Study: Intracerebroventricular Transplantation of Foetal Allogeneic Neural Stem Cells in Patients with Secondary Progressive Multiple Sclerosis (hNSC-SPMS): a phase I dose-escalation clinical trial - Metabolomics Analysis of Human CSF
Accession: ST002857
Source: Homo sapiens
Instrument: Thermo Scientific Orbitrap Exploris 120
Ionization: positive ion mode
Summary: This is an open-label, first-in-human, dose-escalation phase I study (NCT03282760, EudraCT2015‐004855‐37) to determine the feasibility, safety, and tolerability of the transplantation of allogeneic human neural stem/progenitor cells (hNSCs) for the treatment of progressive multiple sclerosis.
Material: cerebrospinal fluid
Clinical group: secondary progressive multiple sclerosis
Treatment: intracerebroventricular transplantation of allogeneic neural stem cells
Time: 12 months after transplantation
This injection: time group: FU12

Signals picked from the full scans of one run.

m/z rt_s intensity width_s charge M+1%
116.9621 265 5.1e4 36 - -
430.0886 267 4.0e4 30 - -
259.4019 267 6.2e4 7 - -
100.5105 268 5.8e5 1 - -
187.9595 270 3.9e4 8 - -
101.0118 273 4.9e4 26 - -
187.9592 273 4.0e4 3 - -
110.5219 275 1.3e5 3 - -
112.5196 276 4.8e4 3 - -
99.0138 278 3.5e5 3 - -
110.5218 278 1.2e5 2 - -
110.5218 280 8.8e4 1 - -
187.9594 280 4.0e4 7 - -
99.0138 280 3.1e5 5 - -
110.5219 281 1.1e5 3 - -
112.5197 284 3.9e4 4 - -
110.5219 284 9.2e4 7 - -
99.0138 286 2.6e5 2 - -
99.0139 288 2.8e5 7 - -
187.9591 290 4.1e4 6 - -
90.0085 291 1.2e5 6 - -
110.5219 292 7.8e4 5 - -
90.0085 292 1.3e5 2 - -
90.0085 294 1.3e5 2 - -
90.0085 296 1.1e5 4 - -
110.5218 297 7.4e4 2 - -
